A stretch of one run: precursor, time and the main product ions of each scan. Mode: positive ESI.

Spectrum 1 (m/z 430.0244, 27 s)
62.982 6
83.889 5
103.062 11
104.993 11
116.992 6
126.968 5
193.875 5
196.034 80
221.003 26
222.916 5
294.946 5
372.066 100
373.069 15
377.342 5

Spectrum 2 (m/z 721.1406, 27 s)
104.993 10
116.992 10
126.965 7
160.982 6
196.034 62
221.003 15
230.069 7
293.852 6
372.066 100
373.068 22
384.691 7
460.251 7
467.945 6
674.454 6

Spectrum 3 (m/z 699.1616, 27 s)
103.907 5
104.993 9
116.992 11
174.053 5
196.034 53
197.038 5
221.003 11
273.730 5
350.083 5
372.066 100
373.070 12
407.234 5
519.111 5
684.575 5

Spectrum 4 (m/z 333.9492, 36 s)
68.930 4
80.948 5
82.945 4
192.042 4
196.034 100
197.038 7
202.069 17
275.991 55
278.285 5

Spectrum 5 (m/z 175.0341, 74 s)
55.935 25
88.969 20
90.948 14
97.008 26
106.992 70
107.951 15
125.003 100
125.961 13
128.951 97
135.945 42
146.961 43
158.003 37
158.961 13
175.034 33

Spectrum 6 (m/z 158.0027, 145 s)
55.935 62
72.938 21
78.998 24
90.948 21
90.977 31
97.008 59
106.992 93
107.951 23
113.964 80
125.003 100
128.951 87
131.974 33
135.945 37
146.961 28

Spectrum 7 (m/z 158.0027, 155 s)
55.935 52
78.998 19
88.969 19
90.948 17
90.977 37
97.008 52
106.992 88
107.951 18
113.964 67
125.002 100
128.951 78
131.974 27
135.945 33
146.961 24

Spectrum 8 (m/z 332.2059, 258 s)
80.948 32
82.945 10
90.977 12
113.060 13
120.930 7
128.953 100
140.892 7
149.060 38
150.845 6
196.961 9
253.159 9
272.178 8
275.923 8
287.272 7

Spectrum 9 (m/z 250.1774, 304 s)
63.090 5
69.950 5
80.948 27
89.916 6
90.977 17
95.086 7
113.976 6
121.128 6
124.866 5
200.784 7
221.746 6
250.177 100

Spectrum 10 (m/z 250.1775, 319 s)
53.898 5
66.001 6
69.889 5
80.948 17
90.977 15
91.888 8
100.857 5
106.095 6
136.991 7
167.084 8
236.031 7
250.177 100

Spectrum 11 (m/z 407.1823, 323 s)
68.894 5
73.041 5
80.948 13
90.977 63
158.964 10
179.850 5
204.957 7
220.934 13
298.009 6
389.768 7
407.182 100

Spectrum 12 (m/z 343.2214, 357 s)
64.978 6
70.958 5
80.904 5
80.948 47
82.945 14
90.977 41
105.034 19
119.009 5
158.963 9
163.075 20
203.989 5
220.970 5
343.221 100

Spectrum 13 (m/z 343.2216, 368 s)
80.948 60
82.945 17
90.977 54
105.034 9
140.068 6
163.075 18
196.222 5
212.215 5
216.922 9
257.885 5
275.898 6
316.655 6
317.664 6
343.222 100

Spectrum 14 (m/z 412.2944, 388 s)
80.948 34
82.945 14
90.977 93
93.085 7
115.905 8
140.068 14
158.964 18
193.065 8
241.105 7
330.233 7
331.706 7
348.126 8
376.318 100
377.322 28

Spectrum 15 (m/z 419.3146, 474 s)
57.071 30
60.006 1
71.086 61
72.089 3
85.102 37
86.942 2
107.013 2
123.031 2
133.875 2
149.023 100
150.026 12
167.033 3
306.755 2
367.730 2

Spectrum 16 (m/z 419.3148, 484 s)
57.071 21
71.086 65
72.090 3
85.102 35
149.023 100
150.026 12
177.109 3
179.813 3
297.802 3
332.120 3
354.128 3
372.906 3
374.709 3
380.212 4

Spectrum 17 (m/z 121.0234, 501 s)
56.965 23
61.008 1
62.930 2
70.013 21
79.018 100
81.045 1
88.024 56
95.061 2
97.029 3
107.073 1

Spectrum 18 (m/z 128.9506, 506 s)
72.938 2
77.999 9
84.045 2
84.081 2
86.007 5
87.004 100
87.056 1
88.953 2
96.010 11
98.014 2
110.020 2
111.968 4
112.967 4
113.964 72

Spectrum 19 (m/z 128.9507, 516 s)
72.938 1
77.999 8
84.081 1
86.007 6
87.004 100
87.056 1
96.010 10
97.008 3
111.968 5
113.964 72

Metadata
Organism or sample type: Homo sapiens
Mass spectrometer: Q Exactive
Study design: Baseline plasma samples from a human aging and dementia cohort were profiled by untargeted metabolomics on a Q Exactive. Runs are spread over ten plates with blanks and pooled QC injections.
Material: blood plasma
Study: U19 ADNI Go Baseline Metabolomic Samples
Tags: plasma
